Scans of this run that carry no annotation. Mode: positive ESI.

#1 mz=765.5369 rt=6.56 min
mz <- c(595.166, 625.258, 718.375, 762.358, 762.525, 765.537)
intensity <- c(1, 1, 1, 1, 1, 100)

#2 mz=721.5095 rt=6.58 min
mz <- c(184.051, 373.201, 601.173, 617.183, 618.180, 619.192, 701.197, 703.563, 718.506, 721.510)
intensity <- c(1, 1, 1, 1, 2, 1, 1, 1, 1, 100)

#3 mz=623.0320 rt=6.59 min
mz <- c(289.930, 331.944, 351.951, 353.948, 367.186, 393.963, 413.969, 415.965, 455.983, 457.979, 475.988, 477.985, 491.204, 517.222, 536.241, 540.004, 541.005, 558.016, 562.218, 563.224, 621.235, 623.033)
intensity <- c(4, 8, 7, 4, 6, 16, 10, 10, 15, 5, 17, 27, 6, 6, 8, 84, 10, 28, 6, 4, 23, 100)

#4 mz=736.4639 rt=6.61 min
mz <- c(169.061, 176.046, 266.122, 267.125, 322.152, 437.282, 438.285, 576.387, 577.390, 578.391, 736.464)
intensity <- c(3, 5, 7, 1, 2, 8, 2, 24, 8, 2, 100)

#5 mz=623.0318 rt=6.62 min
mz <- c(393.962, 451.207, 455.984, 465.225, 466.231, 475.991, 477.986, 492.213, 493.256, 503.241, 521.253, 522.257, 537.247, 538.255, 539.259, 540.004, 558.016, 565.244, 566.249, 581.274, 607.255, 623.032)
intensity <- c(14, 14, 12, 14, 19, 13, 25, 13, 20, 15, 30, 11, 12, 100, 29, 71, 22, 68, 43, 25, 23, 91)

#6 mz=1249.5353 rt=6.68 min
mz <- c(538.255, 581.274, 621.235, 625.267, 626.268, 627.226, 627.272, 635.250, 636.252, 637.265)
intensity <- c(4, 3, 3, 100, 43, 3, 9, 46, 11, 5)

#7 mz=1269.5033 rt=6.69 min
mz <- c(605.237, 635.251, 636.255, 637.263, 638.266)
intensity <- c(2, 100, 40, 20, 5)

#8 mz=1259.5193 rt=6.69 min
mz <- c(605.240, 605.270, 625.268, 626.274, 627.224, 628.230, 635.251, 636.254, 637.262, 638.265, 639.273, 639.519, 647.249, 657.242)
intensity <- c(3, 3, 11, 4, 6, 2, 100, 52, 28, 9, 3, 2, 2, 3)

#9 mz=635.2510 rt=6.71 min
mz <- c(503.242, 516.212, 517.217, 518.229, 543.200, 544.209, 545.212, 546.224, 547.227, 548.206, 549.209, 550.219, 551.222, 557.218, 559.233, 575.228, 576.232, 577.243, 578.249, 633.149, 633.455, 635.251)
intensity <- c(4, 7, 4, 5, 2, 44, 18, 34, 9, 22, 7, 11, 4, 3, 2, 9, 3, 6, 2, 3, 31, 100)

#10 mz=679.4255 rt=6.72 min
mz <- c(115.057, 115.085, 116.022, 179.976, 181.972, 184.052, 283.250, 284.254, 307.246, 549.241, 581.273, 582.280, 583.279, 593.399, 609.267, 619.226, 645.315, 651.291, 676.425, 677.227, 677.482, 679.425)
intensity <- c(1, 2, 1, 11, 2, 2, 9, 1, 1, 1, 2, 4, 1, 1, 1, 2, 1, 1, 2, 2, 21, 100)

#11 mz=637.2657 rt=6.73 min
mz <- c(503.241, 516.213, 517.216, 518.228, 519.232, 544.208, 545.212, 546.224, 547.228, 548.206, 549.209, 550.219, 551.223, 559.232, 575.230, 576.229, 577.243, 578.246, 635.132, 635.250, 635.398, 637.266)
intensity <- c(5, 8, 5, 7, 3, 44, 17, 43, 18, 19, 8, 19, 7, 3, 8, 4, 9, 5, 7, 86, 56, 100)

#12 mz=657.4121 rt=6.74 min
mz <- c(109.070, 133.058, 184.052, 283.250, 284.257, 595.237, 597.246, 598.226, 599.223, 600.230, 623.509, 626.461, 628.487, 637.267, 639.226, 654.305, 654.421, 654.496, 655.276, 655.437, 655.498, 657.413)
intensity <- c(4, 1, 2, 7, 2, 2, 1, 1, 2, 1, 2, 1, 2, 1, 1, 3, 1, 11, 8, 5, 4, 100)

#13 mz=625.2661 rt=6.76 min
mz <- c(393.963, 451.207, 455.984, 465.224, 466.232, 475.988, 477.985, 493.257, 521.251, 522.257, 538.256, 539.258, 540.004, 541.007, 558.015, 565.242, 566.248, 581.274, 607.255, 622.029, 623.031, 625.265)
intensity <- c(4, 3, 3, 3, 3, 3, 6, 3, 5, 2, 15, 6, 14, 2, 5, 11, 7, 3, 3, 100, 25, 24)

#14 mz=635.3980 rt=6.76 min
mz <- c(283.250, 536.238, 538.223, 544.210, 545.214, 546.223, 547.229, 548.204, 549.206, 550.216, 551.228, 552.274, 557.217, 573.213, 575.228, 576.228, 577.247, 632.253, 633.149, 633.264, 633.453, 635.399)
intensity <- c(7, 2, 4, 28, 15, 18, 8, 8, 3, 3, 2, 3, 3, 2, 6, 2, 4, 3, 14, 5, 13, 100)

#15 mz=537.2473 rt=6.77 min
mz <- c(184.054, 207.014, 223.047, 225.023, 262.238, 266.987, 284.996, 355.058, 356.060, 357.057, 449.184, 475.234, 478.230, 479.232, 491.244, 493.256, 507.226, 520.253, 534.759, 535.231, 535.392, 537.247)
intensity <- c(2, 2, 5, 3, 3, 2, 5, 8, 4, 3, 2, 2, 3, 2, 2, 5, 3, 2, 2, 40, 3, 100)

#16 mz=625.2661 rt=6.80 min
mz <- c(393.963, 413.971, 415.966, 455.982, 475.990, 477.985, 538.254, 540.004, 541.007, 558.015, 565.244, 566.248, 622.029, 623.032, 623.287, 625.268)
intensity <- c(3, 2, 2, 3, 3, 5, 5, 13, 2, 4, 3, 2, 100, 27, 3, 7)

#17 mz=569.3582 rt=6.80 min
mz <- c(89.026, 283.250, 284.254, 566.349, 567.260, 569.357)
intensity <- c(1, 8, 2, 1, 10, 100)

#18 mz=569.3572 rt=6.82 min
mz <- c(283.250, 284.252, 539.263, 566.346, 566.855, 567.258, 569.357)
intensity <- c(6, 1, 2, 1, 1, 54, 100)

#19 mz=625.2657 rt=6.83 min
mz <- c(393.963, 413.971, 415.967, 455.981, 475.990, 477.985, 538.253, 540.004, 541.006, 558.016, 622.029, 623.032, 625.266)
intensity <- c(4, 2, 2, 2, 3, 5, 2, 14, 3, 4, 100, 27, 4)

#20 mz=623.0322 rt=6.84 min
mz <- c(289.930, 331.944, 351.950, 353.946, 393.964, 413.969, 415.965, 455.983, 457.978, 475.206, 475.990, 477.985, 502.231, 538.256, 540.004, 541.006, 547.232, 548.238, 549.242, 558.016, 621.270, 623.032)
intensity <- c(6, 10, 9, 5, 19, 11, 14, 18, 6, 6, 22, 31, 6, 6, 90, 10, 36, 28, 12, 26, 57, 100)

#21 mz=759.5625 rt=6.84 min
mz <- c(299.050, 359.021, 531.243, 591.258, 592.264, 759.563)
intensity <- c(1, 1, 1, 1, 1, 100)

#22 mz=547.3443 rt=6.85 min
mz <- c(133.061, 161.066, 283.250, 284.251, 289.241, 290.238, 371.247, 372.246, 373.266, 467.345, 476.222, 494.274, 511.337, 512.320, 521.256, 544.333, 544.534, 544.834, 545.075, 545.323, 545.399, 547.344)
intensity <- c(2, 2, 9, 1, 1, 1, 1, 1, 1, 3, 3, 1, 1, 1, 3, 3, 1, 1, 1, 1, 5, 100)

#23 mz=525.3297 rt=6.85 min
mz <- c(89.028, 109.071, 133.059, 166.070, 177.087, 281.046, 283.249, 284.254, 447.166, 481.251, 485.297, 522.321, 522.429, 522.821, 523.331, 523.417, 525.330)
intensity <- c(1, 1, 1, 1, 1, 1, 10, 2, 1, 1, 1, 1, 1, 1, 1, 1, 100)

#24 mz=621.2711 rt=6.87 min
mz <- c(269.923, 289.930, 291.926, 331.943, 351.950, 393.963, 413.971, 415.966, 455.983, 457.980, 475.209, 475.991, 477.986, 502.235, 540.004, 541.007, 547.234, 548.239, 549.242, 558.016, 619.255, 621.271)
intensity <- c(5, 7, 4, 11, 7, 18, 11, 12, 17, 5, 5, 22, 37, 6, 100, 10, 33, 27, 10, 29, 4, 46)

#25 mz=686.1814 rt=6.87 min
mz <- c(482.149, 526.141, 555.180, 556.184, 557.177, 558.177, 564.156, 582.169, 583.174, 584.164, 592.153, 593.159, 594.151, 599.172, 600.174, 601.170, 602.175, 652.482, 666.190, 683.303, 683.438, 684.440)
intensity <- c(5, 6, 28, 13, 17, 4, 7, 12, 5, 10, 20, 7, 9, 100, 39, 47, 14, 5, 5, 4, 8, 6)

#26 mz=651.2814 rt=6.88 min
mz <- c(505.255, 516.211, 544.210, 545.210, 546.224, 547.227, 548.204, 549.206, 550.222, 557.214, 559.234, 560.239, 575.229, 576.232, 577.242, 578.246, 579.248, 648.407, 648.909, 649.266, 649.410, 651.282)
intensity <- c(3, 4, 25, 13, 28, 9, 12, 4, 9, 4, 5, 3, 38, 20, 25, 11, 3, 24, 18, 100, 8, 99)

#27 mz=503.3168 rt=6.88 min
mz <- c(283.251, 284.257, 312.101, 320.107, 410.337, 456.384, 484.373, 500.314, 501.352, 503.317)
intensity <- c(6, 2, 1, 1, 2, 2, 3, 2, 72, 100)

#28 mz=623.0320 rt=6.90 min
mz <- c(289.930, 331.943, 351.950, 393.963, 413.971, 415.965, 455.983, 457.981, 475.990, 477.986, 538.256, 540.004, 541.008, 547.231, 548.240, 558.015, 565.239, 621.270, 623.033)
intensity <- c(6, 9, 7, 18, 11, 10, 16, 4, 19, 31, 4, 88, 9, 5, 4, 29, 4, 6, 100)

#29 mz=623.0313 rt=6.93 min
mz <- c(289.929, 331.942, 351.951, 373.958, 393.961, 395.957, 413.970, 415.966, 455.982, 457.978, 475.991, 477.986, 478.981, 538.255, 540.003, 541.008, 547.233, 558.015, 565.242, 621.270, 623.032)
intensity <- c(5, 7, 6, 4, 15, 4, 12, 10, 16, 5, 16, 28, 4, 4, 81, 9, 4, 22, 3, 4, 100)

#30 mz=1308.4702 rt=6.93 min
mz <- c(521.248, 538.255, 552.270, 565.245, 566.247, 591.265, 625.270, 639.283, 640.285, 641.286, 642.294, 661.260, 683.242)
intensity <- c(3, 3, 4, 2, 3, 2, 2, 100, 44, 13, 2, 3, 2)

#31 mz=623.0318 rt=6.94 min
mz <- c(289.931, 331.945, 351.951, 393.964, 413.970, 415.966, 455.983, 457.977, 475.989, 477.986, 478.984, 540.005, 541.008, 558.015, 621.271, 623.032)
intensity <- c(5, 8, 7, 18, 11, 11, 15, 4, 16, 33, 4, 84, 10, 28, 5, 100)

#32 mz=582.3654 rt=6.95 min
mz <- c(102.024, 309.268, 310.270, 335.282, 537.270, 547.240, 548.248, 551.218, 551.264, 552.273, 558.014, 558.681, 563.265, 565.259, 579.205, 579.257, 579.350, 580.210, 580.263, 580.371, 580.772, 582.365)
intensity <- c(1, 7, 2, 1, 1, 2, 1, 1, 2, 2, 1, 2, 2, 1, 6, 6, 1, 5, 3, 1, 1, 100)

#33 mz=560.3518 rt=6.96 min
mz <- c(144.050, 309.268, 310.271, 557.340, 560.352)
intensity <- c(1, 7, 2, 1, 100)

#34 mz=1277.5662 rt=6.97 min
mz <- c(552.272, 553.275, 607.256, 639.282, 640.286, 641.288)
intensity <- c(12, 4, 2, 100, 40, 9)

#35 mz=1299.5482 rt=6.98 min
mz <- c(557.251, 573.247, 574.252, 629.238, 630.242, 639.283, 661.264, 662.267, 663.271)
intensity <- c(4, 9, 6, 20, 8, 5, 100, 41, 9)

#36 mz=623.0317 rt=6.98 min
mz <- c(393.965, 455.983, 477.986, 515.241, 531.238, 532.240, 540.004, 541.007, 546.221, 547.232, 548.235, 549.248, 550.253, 558.016, 559.232, 560.236, 591.260, 592.264, 593.264, 620.259, 621.270, 623.032)
intensity <- c(4, 6, 13, 6, 30, 14, 39, 5, 5, 13, 5, 15, 6, 12, 29, 11, 90, 36, 7, 18, 43, 100)

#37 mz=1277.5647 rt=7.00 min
mz <- c(550.256, 551.260, 552.271, 553.274, 637.266, 638.270, 639.279, 640.284, 641.289)
intensity <- c(8, 4, 5, 2, 100, 63, 49, 17, 3)

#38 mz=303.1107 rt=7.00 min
mz <- c(201.073, 202.078, 208.081, 210.096, 215.070, 216.093, 222.081, 223.087, 224.091, 229.069, 230.093, 235.070, 236.079, 237.087, 238.090, 242.095, 243.086, 244.090, 250.095, 251.102, 252.093, 264.091)
intensity <- c(3, 3, 3, 3, 5, 4, 8, 8, 3, 10, 5, 4, 20, 21, 7, 4, 5, 3, 13, 100, 24, 3)

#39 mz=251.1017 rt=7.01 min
mz <- c(187.056, 194.065, 195.076, 200.065, 201.072, 202.080, 207.065, 208.080, 209.087, 213.064, 214.079, 215.071, 216.095, 222.078, 223.086, 229.070, 230.092, 235.071, 236.078, 237.086, 243.085, 251.102)
intensity <- c(4, 9, 6, 9, 17, 13, 6, 18, 7, 4, 7, 41, 9, 35, 17, 47, 13, 6, 75, 63, 12, 100)

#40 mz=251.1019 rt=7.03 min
mz <- c(94.033, 194.059, 196.082, 200.068, 201.074, 202.080, 208.068, 209.087, 214.079, 215.071, 216.100, 220.051, 222.078, 223.064, 223.088, 228.058, 229.074, 230.094, 236.078, 237.089, 243.084, 251.103)
intensity <- c(6, 9, 5, 6, 16, 6, 17, 16, 6, 40, 13, 7, 37, 7, 21, 6, 39, 9, 48, 45, 17, 100)

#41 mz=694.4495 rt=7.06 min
mz <- c(89.026, 133.059, 144.051, 166.067, 177.088, 691.441, 691.496, 692.417, 692.502, 692.920, 694.450)
intensity <- c(1, 1, 1, 1, 1, 1, 3, 2, 2, 1, 100)

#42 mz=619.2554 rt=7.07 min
mz <- c(477.985, 500.218, 501.223, 502.228, 515.241, 527.207, 531.236, 540.003, 545.217, 546.220, 547.227, 549.248, 550.255, 551.262, 558.016, 559.232, 560.239, 561.243, 591.259, 605.276, 617.240, 619.255)
intensity <- c(8, 22, 21, 6, 5, 6, 16, 20, 66, 28, 6, 6, 5, 5, 7, 13, 17, 6, 6, 13, 6, 100)

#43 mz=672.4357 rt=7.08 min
mz <- c(89.026, 133.059, 144.051, 166.065, 177.089, 188.084, 377.208, 551.264, 553.240, 568.271, 582.282, 595.255, 596.258, 642.494, 643.498, 644.499, 651.283, 669.293, 670.297, 670.399, 670.900, 672.436)
intensity <- c(1, 1, 1, 1, 1, 1, 1, 1, 1, 1, 1, 2, 1, 11, 4, 1, 1, 12, 8, 1, 1, 100)

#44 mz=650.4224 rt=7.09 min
mz <- c(89.027, 133.059, 144.052, 166.067, 177.090, 648.390, 648.887, 650.423)
intensity <- c(1, 1, 1, 1, 1, 1, 1, 100)

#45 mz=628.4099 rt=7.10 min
mz <- c(89.026, 133.059, 144.052, 166.066, 177.089, 497.195, 498.200, 503.243, 546.224, 571.229, 593.215, 593.274, 607.283, 625.296, 625.402, 626.302, 626.373, 626.877, 628.409)
intensity <- c(1, 1, 1, 1, 1, 1, 1, 1, 4, 1, 1, 1, 1, 4, 1, 1, 1, 1, 100)

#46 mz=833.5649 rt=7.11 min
mz <- c(301.197, 309.266, 310.269, 577.213, 829.575, 830.573, 831.569, 833.563)
intensity <- c(1, 1, 1, 1, 1, 2, 1, 100)

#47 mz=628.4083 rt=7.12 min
mz <- c(89.026, 133.059, 144.051, 166.067, 177.090, 503.240, 546.224, 559.131, 571.230, 581.313, 593.211, 593.273, 625.297, 626.300, 626.376, 628.409)
intensity <- c(1, 1, 1, 1, 1, 1, 1, 1, 1, 1, 1, 1, 2, 1, 1, 100)

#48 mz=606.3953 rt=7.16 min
mz <- c(463.212, 477.226, 478.230, 533.253, 536.241, 550.256, 551.259, 559.119, 591.259, 606.395)
intensity <- c(2, 3, 3, 3, 3, 78, 22, 2, 2, 100)

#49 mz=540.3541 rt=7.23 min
mz <- c(73.011, 223.046, 224.047, 225.026, 266.985, 281.038, 284.997, 285.997, 286.994, 299.049, 300.049, 301.048, 355.061, 356.061, 357.059, 358.059, 371.092, 372.092, 373.088, 537.274, 538.279, 540.354)
intensity <- c(5, 26, 7, 13, 8, 6, 25, 8, 5, 17, 6, 5, 62, 31, 19, 5, 14, 6, 4, 55, 14, 100)

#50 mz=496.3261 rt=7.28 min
mz <- c(89.025, 133.058, 166.067, 177.091, 333.175, 481.265, 493.316, 496.327)
intensity <- c(1, 1, 1, 1, 1, 1, 1, 100)

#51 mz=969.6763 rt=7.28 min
mz <- c(89.023, 107.056, 134.067, 220.097, 299.051, 512.259, 559.260, 565.254, 605.279, 616.226, 685.345, 701.498, 909.481, 935.414, 965.602, 966.604, 966.717, 967.616, 967.683, 969.677)
intensity <- c(2, 1, 1, 1, 1, 1, 1, 1, 1, 1, 1, 1, 1, 1, 1, 1, 1, 2, 1, 100)

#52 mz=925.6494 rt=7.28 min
mz <- c(925.649)
intensity <- c(100)

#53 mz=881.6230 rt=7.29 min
mz <- c(881.623)
intensity <- c(100)

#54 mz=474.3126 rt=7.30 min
mz <- c(89.028, 133.057, 144.052, 163.126, 177.089, 307.104, 363.160, 403.314, 419.223, 471.329, 472.347, 474.312)
intensity <- c(1, 2, 1, 1, 1, 1, 1, 1, 1, 3, 1, 100)

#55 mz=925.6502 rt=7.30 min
mz <- c(133.062, 579.232, 629.171, 631.167, 635.672, 673.207, 921.620, 922.577, 922.695, 923.492, 925.650)
intensity <- c(1, 1, 1, 1, 1, 1, 1, 1, 1, 1, 100)

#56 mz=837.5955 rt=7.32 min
mz <- c(837.595)
intensity <- c(100)

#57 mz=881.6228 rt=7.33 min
mz <- c(177.093, 184.052, 878.574, 878.689, 879.585, 879.655, 881.624)
intensity <- c(1, 1, 1, 1, 1, 1, 100)

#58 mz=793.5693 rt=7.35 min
mz <- c(793.569)
intensity <- c(100)

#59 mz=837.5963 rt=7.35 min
mz <- c(133.060, 184.050, 188.062, 256.252, 287.176, 313.256, 592.270, 711.399, 834.575, 835.403, 835.508, 835.590, 837.596)
intensity <- c(1, 1, 1, 1, 1, 1, 1, 1, 2, 1, 1, 1, 100)

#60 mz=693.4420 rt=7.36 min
mz <- c(95.055, 143.056, 161.071, 177.090, 210.097, 311.281, 312.290, 378.290, 381.290, 464.374, 467.344, 468.345, 475.203, 634.151, 649.921, 660.514, 677.354, 690.403, 691.136, 691.388, 691.489, 693.442)
intensity <- c(1, 2, 4, 1, 1, 9, 1, 1, 1, 1, 4, 2, 1, 1, 1, 1, 1, 1, 1, 1, 2, 100)

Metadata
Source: Rivulariaceae (cyanobacteria)
MS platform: maXis
Run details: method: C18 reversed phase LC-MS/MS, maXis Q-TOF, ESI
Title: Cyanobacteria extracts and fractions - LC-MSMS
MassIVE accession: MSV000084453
